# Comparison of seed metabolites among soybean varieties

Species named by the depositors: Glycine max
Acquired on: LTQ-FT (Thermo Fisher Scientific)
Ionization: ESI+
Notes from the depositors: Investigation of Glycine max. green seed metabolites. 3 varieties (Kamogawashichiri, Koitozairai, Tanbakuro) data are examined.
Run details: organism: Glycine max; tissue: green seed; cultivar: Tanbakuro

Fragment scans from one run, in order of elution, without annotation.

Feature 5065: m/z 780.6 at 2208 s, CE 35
764.3:403 762.4:225 761.5:517 760.4:571 745.5:220 733.7:210 730.1:260 682.2:313 655.2:150 601.8:353 597.4:150 596.7:337 595.4:999 520.4:257 502.5:541 433.4:174 272.8:187 226.2:233

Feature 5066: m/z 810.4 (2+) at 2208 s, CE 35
1222.6:97 1221.5:132 1165.6:193 1164.5:265 1066.5:77 1065.5:140 793.3:125 789.3:77 788.5:133 787.9:166 737.1:999 736.3:934 727.7:91 723.1:138 722.4:169 681.1:211 680.1:881 666.1:225

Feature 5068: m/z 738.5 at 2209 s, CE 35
598.5:375 597.5:999

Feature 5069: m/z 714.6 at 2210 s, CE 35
696.4:999 574.6:44 573.5:129 534.4:160

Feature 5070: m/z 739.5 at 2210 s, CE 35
599.6:54 598.5:364 597.5:999

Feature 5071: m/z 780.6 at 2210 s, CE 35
764.8:585 761.8:550 760.7:704 759.8:696 724.1:317 681.0:280 650.3:334 642.8:310 637.5:367 631.7:192 597.2:411 595.5:999 575.7:316 563.7:500 553.5:410 518.3:225 502.1:568 500.5:345

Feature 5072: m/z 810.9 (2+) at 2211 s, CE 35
1222.6:134 1221.6:163 1165.6:204 1164.6:314 1066.6:114 1065.6:139 994.4:81 793.7:154 792.8:79 789.1:90 788.2:270 738.1:98 737.1:999 736.4:922 722.7:263 681.0:188 680.1:907 666.1:291

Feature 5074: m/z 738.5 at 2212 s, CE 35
598.5:318 597.5:999

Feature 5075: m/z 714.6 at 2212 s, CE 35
696.4:999 574.5:46 573.5:150 534.4:168

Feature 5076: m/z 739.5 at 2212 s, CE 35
599.6:70 598.5:430 597.5:999

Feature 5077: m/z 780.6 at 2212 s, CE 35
761.1:539 701.1:258 652.5:237 639.4:301 638.6:544 602.0:557 601.3:609 598.8:696 597.5:566 595.5:814 574.5:443 521.6:555 517.6:293 502.8:484 500.5:999 317.4:325 314.9:248 298.4:231

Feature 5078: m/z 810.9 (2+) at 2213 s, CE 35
1222.6:111 1221.6:106 1165.6:216 1164.6:312 1065.6:141 994.5:70 794.2:100 793.1:129 788.9:91 788.1:316 738.0:89 737.1:959 736.4:947 722.8:301 681.1:136 680.1:999 667.0:92 666.2:276

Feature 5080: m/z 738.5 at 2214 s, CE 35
598.6:315 597.4:999

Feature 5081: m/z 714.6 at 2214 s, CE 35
696.4:999 574.6:55 573.4:140 534.4:188 516.5:33

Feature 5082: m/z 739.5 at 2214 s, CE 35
599.5:74 598.5:444 597.5:999

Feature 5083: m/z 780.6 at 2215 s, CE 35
766.6:725 763.5:745 754.3:252 733.8:582 727.4:417 682.8:348 665.9:395 620.6:373 595.7:335 580.4:779 553.6:362 520.3:450 503.8:277 502.6:986 501.3:552 500.4:999 479.2:268 235.3:269

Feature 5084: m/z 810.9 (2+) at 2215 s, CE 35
1222.7:68 1221.6:94 1166.6:48 1165.6:150 1164.6:183 1066.5:41 1065.6:105 994.5:48 793.7:63 788.1:190 780.1:41 737.5:201 736.6:999 722.6:150 680.5:364 679.8:295 666.6:111 665.8:114

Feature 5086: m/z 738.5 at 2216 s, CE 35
598.5:351 597.5:999

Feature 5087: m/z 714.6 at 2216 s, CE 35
696.3:999 574.6:41 573.5:142 534.4:176 516.6:31

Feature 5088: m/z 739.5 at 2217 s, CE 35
599.6:68 598.5:400 597.5:999

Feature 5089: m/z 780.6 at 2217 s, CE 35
761.3:290 744.0:379 737.5:319 730.0:236 700.6:212 698.5:369 619.8:595 601.7:314 598.5:485 597.6:262 596.6:366 595.4:997 553.7:999 520.6:478 502.5:438 501.6:235 500.4:901 370.4:257

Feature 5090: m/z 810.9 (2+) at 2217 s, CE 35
1222.6:124 1221.6:173 1166.6:104 1165.6:182 1164.6:278 1066.7:82 1065.5:145 793.3:102 788.6:153 787.9:189 737.2:876 736.5:999 728.0:97 722.7:261 681.6:81 680.6:474 679.9:571 666.2:228

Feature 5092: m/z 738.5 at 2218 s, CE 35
598.6:321 597.5:999

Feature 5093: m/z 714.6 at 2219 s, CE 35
696.3:999 574.6:56 573.5:143 534.4:165

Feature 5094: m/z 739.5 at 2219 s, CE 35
599.5:69 598.5:436 597.5:999

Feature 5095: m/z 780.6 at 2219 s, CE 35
762.8:394 760.5:425 709.2:203 701.7:258 693.6:307 667.5:277 619.8:190 601.8:220 596.7:307 595.6:624 553.4:999 521.6:266 520.9:300 518.4:566 500.5:814 466.3:249 463.4:227 423.3:337

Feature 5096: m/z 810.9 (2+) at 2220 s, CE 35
1222.7:57 1221.6:66 1165.7:102 1164.6:172 1066.6:65 1065.5:81 994.6:46 793.6:104 788.7:122 787.9:96 737.5:247 736.6:999 723.6:39 722.7:130 680.9:117 680.1:634 666.1:157 308.3:40

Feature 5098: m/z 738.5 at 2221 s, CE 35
598.5:305 597.5:999

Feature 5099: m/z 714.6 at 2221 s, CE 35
696.4:999 574.5:44 573.5:146 534.5:153

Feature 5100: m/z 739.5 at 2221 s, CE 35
599.5:61 598.5:410 597.5:999

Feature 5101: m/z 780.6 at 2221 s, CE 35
761.1:443 744.3:430 690.3:171 648.6:345 646.6:157 639.4:252 630.3:227 597.5:211 595.4:999 576.5:250 520.6:367 519.6:352 501.6:229 500.6:374 467.5:268 409.9:204 246.0:153 235.4:276

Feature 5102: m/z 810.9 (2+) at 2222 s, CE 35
1222.7:86 1221.6:131 1165.6:198 1164.6:322 1066.6:74 1065.5:133 994.5:86 793.6:112 789.2:70 788.2:271 737.1:821 736.5:999 727.7:76 723.4:78 722.7:236 681.1:185 680.1:986 666.1:341

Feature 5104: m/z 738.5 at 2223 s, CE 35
598.6:323 597.5:999

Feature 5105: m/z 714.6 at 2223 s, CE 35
696.4:999 574.6:54 573.5:153 534.5:167

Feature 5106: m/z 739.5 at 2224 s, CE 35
599.5:65 598.5:369 597.5:999

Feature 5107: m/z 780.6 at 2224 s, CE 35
744.4:195 661.5:337 631.4:175 601.7:197 596.4:369 595.4:658 582.4:202 573.7:198 553.4:438 520.4:221 519.5:762 518.4:999 503.6:264 502.6:596 500.5:436 483.5:166 453.3:192 400.4:232

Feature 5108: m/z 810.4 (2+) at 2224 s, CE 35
1221.6:134 1166.6:83 1165.6:189 1164.6:241 1066.6:103 1065.5:117 794.3:80 793.2:139 788.2:275 738.0:97 737.1:853 736.4:902 727.7:94 722.7:272 681.0:207 680.1:999 667.1:87 666.1:265

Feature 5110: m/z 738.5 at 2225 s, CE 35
598.5:309 597.5:999

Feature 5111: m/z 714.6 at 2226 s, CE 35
696.4:999 574.6:55 573.5:175 534.4:164

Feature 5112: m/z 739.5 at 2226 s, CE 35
599.5:48 598.5:379 597.5:999

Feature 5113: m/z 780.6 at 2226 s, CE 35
762.5:421 710.5:157 625.6:215 619.3:423 602.5:186 596.4:157 595.7:999 595.0:360 521.2:361 520.6:219 518.3:423 502.4:960 500.6:304 454.2:297 405.3:301 386.5:227 348.7:179 323.5:287

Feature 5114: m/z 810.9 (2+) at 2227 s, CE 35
1222.7:51 1221.7:93 1165.7:117 1164.6:177 1066.6:55 1065.5:68 994.4:53 793.7:64 788.7:81 787.9:107 737.6:196 736.6:999 722.7:145 681.6:40 680.6:329 679.9:353 666.7:72 666.0:145

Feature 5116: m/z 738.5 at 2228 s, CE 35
598.6:369 597.5:999

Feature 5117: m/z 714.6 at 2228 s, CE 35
696.4:999 574.5:55 573.5:154 534.5:149

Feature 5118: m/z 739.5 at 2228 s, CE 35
599.5:50 598.5:398 597.5:999

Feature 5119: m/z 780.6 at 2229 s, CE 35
764.7:192 763.5:502 761.5:548 760.4:296 751.7:277 665.3:258 639.5:326 617.9:239 601.5:257 596.2:181 595.3:517 554.4:494 553.4:272 520.4:215 502.4:999 500.3:916 442.2:241 441.6:252

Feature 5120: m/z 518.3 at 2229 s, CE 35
501.5:112 500.4:475 185.2:44 184.1:999

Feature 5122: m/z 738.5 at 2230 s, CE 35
598.5:302 597.5:999

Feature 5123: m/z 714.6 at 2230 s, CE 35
696.3:999 574.6:59 573.5:166 534.4:148

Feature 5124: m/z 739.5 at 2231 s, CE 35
599.5:55 598.5:422 597.5:999

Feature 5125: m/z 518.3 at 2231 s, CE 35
501.5:102 500.4:466 185.1:31 184.1:999

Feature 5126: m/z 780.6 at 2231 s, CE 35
763.5:340 760.0:304 733.4:273 703.8:296 667.7:278 618.2:411 596.0:911 553.1:717 521.9:236 520.2:622 518.5:718 502.4:999 500.3:400 444.5:221 433.4:252 377.9:355 347.6:287 333.5:227

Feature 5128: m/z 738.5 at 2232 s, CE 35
598.5:330 597.5:999

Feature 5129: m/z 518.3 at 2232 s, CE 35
501.5:96 500.4:436 185.1:36 184.2:999

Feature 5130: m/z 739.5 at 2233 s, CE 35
599.5:66 598.5:422 597.5:999

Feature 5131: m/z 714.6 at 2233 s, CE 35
696.4:999 574.4:66 573.5:159 534.4:155

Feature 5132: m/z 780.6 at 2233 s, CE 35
761.3:284 720.7:266 666.7:288 618.4:421 597.5:467 596.5:270 595.7:752 520.3:749 519.3:528 518.4:426 517.7:178 507.1:278 503.4:294 502.4:210 500.5:999 481.4:191 418.4:230 378.2:344

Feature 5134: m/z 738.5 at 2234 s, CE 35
598.5:333 597.5:999

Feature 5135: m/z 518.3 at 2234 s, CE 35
501.4:101 500.3:465 185.2:43 184.1:999

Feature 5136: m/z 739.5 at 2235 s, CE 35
599.5:74 598.5:379 597.4:999

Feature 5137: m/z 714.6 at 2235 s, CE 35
696.4:999 574.6:59 573.5:176 534.4:156

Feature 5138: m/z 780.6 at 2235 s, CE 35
761.9:480 759.8:250 726.6:337 690.5:398 666.3:330 601.5:258 595.6:450 548.1:796 520.5:626 519.4:787 518.1:428 503.5:251 501.8:611 500.3:999 316.7:288 293.6:573 283.3:324 259.1:264

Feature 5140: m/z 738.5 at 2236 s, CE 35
598.5:338 597.4:999

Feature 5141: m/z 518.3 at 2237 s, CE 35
501.4:114 500.4:442 185.1:39 184.1:999

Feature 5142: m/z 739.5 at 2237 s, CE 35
599.5:68 598.5:411 597.5:999

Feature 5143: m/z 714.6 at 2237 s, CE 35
696.4:999 574.6:56 573.5:175 534.4:169

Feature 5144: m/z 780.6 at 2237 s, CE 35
764.1:999 762.4:315 761.4:489 760.2:772 724.6:338 681.8:341 648.4:270 646.3:224 596.5:231 595.5:786 589.5:253 578.6:205 520.3:448 519.6:240 518.4:430 502.5:324 500.6:827 444.5:191

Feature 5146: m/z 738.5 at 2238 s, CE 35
598.5:328 597.5:999

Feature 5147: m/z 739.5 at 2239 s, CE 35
599.5:64 598.5:415 597.5:999

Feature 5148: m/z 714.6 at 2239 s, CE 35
696.3:999 574.6:53 573.5:183 534.4:182

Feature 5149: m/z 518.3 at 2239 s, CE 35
501.4:118 500.3:472 185.2:30 184.1:999

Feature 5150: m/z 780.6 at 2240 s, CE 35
763.5:413 748.6:397 742.7:165 721.4:345 711.5:218 670.6:180 628.4:172 617.8:548 601.5:237 595.4:813 553.4:626 520.4:928 518.4:738 502.4:609 501.7:635 500.5:999 415.3:374 380.4:187

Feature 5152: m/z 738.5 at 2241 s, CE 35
598.5:369 597.5:999

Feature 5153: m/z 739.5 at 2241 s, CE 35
599.6:67 598.5:416 597.5:999
